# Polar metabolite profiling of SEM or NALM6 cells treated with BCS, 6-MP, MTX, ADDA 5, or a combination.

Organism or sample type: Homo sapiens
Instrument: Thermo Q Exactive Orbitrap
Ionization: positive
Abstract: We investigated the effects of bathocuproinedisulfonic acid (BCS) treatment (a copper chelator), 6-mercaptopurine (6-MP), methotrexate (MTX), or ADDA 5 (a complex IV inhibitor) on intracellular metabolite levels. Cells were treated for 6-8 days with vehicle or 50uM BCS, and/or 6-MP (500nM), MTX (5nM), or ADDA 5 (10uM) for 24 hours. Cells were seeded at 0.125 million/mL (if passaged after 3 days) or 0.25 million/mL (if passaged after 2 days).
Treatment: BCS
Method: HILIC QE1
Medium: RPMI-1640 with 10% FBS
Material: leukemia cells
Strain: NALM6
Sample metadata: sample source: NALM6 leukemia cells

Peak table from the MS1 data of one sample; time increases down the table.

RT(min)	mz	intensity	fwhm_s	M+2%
4.86	181.097	1.7e5	18	-
4.86	350.080	1.6e5	24	-
4.86	239.148	1.5e5	40	-
4.86	103.050	1.4e5	24	-
4.86	369.092	1.3e5	75	-
4.86	87.055	1.2e5	48	-
4.86	200.103	1.1e5	58	-
4.86	256.081	8.4e4	42	-
4.89	228.097	1.4e5	22	-
4.89	238.089	1.2e5	45	-
4.89	330.336	1.1e5	66	-
4.89	766.572	9.5e4	11	-
4.89	227.183	9.1e4	13	-
4.89	374.362	8.4e4	13	-
4.92	213.087	6.6e5	29	-
4.92	155.092	4.3e5	30	-
4.92	140.034	3.2e5	27	-
4.92	284.069	2.7e5	16	-
4.92	299.123	2.5e5	21	-
4.92	762.592	2.5e5	18	-
4.92	361.124	1.9e5	29	-
4.92	98.047	1.4e5	33	-
4.92	124.039	1.3e5	80	-
4.92	768.587	1.2e5	27	-
4.92	286.139	1.2e5	14	-
4.92	733.555	1.2e5	29	-
4.92	317.134	1.1e5	21	-
4.92	421.334	1.0e5	32	-
4.92	214.180	8.6e4	38	-
4.92	145.060	8.2e4	13	-
4.94	788.615	5.9e5	30	-
4.94	810.599	4.0e5	29	-
4.94	787.603	3.8e5	21	-
4.94	227.102	3.8e5	19	-
4.94	768.551	2.1e5	18	-
4.94	837.916	2.1e5	16	-
4.94	812.611	2.0e5	21	-
4.94	76.039	1.9e5	18	-
4.94	852.887	1.8e5	30	-
4.94	746.567	1.5e5	18	-
4.94	163.071	1.4e5	18	-
4.94	264.107	1.4e5	42	-
4.94	332.330	1.4e5	27	-
4.94	270.315	1.3e5	16	-
4.94	354.227	1.3e5	59	-
4.94	229.199	1.2e5	30	-
4.94	101.034	1.1e5	14	-
4.94	112.075	1.1e5	80	-
4.94	176.139	1.0e5	29	-
4.94	303.118	9.2e4	24	-
4.94	744.588	8.8e4	24	-
4.94	783.570	8.1e4	11	-
4.94	252.106	8.1e4	14	-
4.94	138.091	7.8e4	27	-
4.97	721.506	5.0e5	72	-
4.97	109.063	4.9e5	18	-
4.97	104.053	4.5e5	16	-
4.97	158.068	3.9e5	19	-
4.97	312.114	3.5e5	48	-
4.97	86.060	3.4e5	22	-
4.97	506.256	3.2e5	71	-
4.97	331.113	3.0e5	67	-
4.97	386.162	2.8e5	75	-
4.97	396.198	2.6e5	59	-
4.97	130.061	2.2e5	30	-
4.97	410.373	1.9e5	22	-
4.97	124.102	1.6e5	21	-
4.97	277.103	1.5e5	21	-
4.97	251.185	1.5e5	43	-
4.97	253.079	1.3e5	14	-
4.97	356.167	1.3e5	53	-
4.97	172.141	1.1e5	99	-
4.97	456.916	1.1e5	26	-
4.97	393.290	1.1e5	59	-
4.97	128.058	1.0e5	8	-
4.97	147.080	9.8e4	14	-
4.97	327.118	8.2e4	30	-
5.00	216.134	7.9e5	19	-
5.00	163.097	4.9e5	10	-
5.00	139.074	4.6e5	18	-
5.00	124.123	4.5e5	18	-
5.00	175.071	2.1e5	16	-
5.00	746.603	1.9e5	16	-
5.00	117.066	1.6e5	38	-
5.00	124.070	1.5e5	19	-
5.00	784.582	1.4e5	30	-
5.00	198.104	1.4e5	10	-
5.00	89.071	1.3e5	59	-
5.00	159.091	1.3e5	21	-
5.00	484.253	1.2e5	56	-
5.00	522.251	1.2e5	61	-
5.00	142.097	1.0e5	29	-
5.00	215.130	1.0e5	14	-
5.00	794.603	9.9e4	34	-
5.00	84.064	9.1e4	39	-
5.00	157.133	9.0e4	74	-
5.00	172.133	9.0e4	42	-
5.00	304.102	8.9e4	14	-
5.02	836.914	5.1e5	38	-
5.02	173.055	3.7e5	24	-
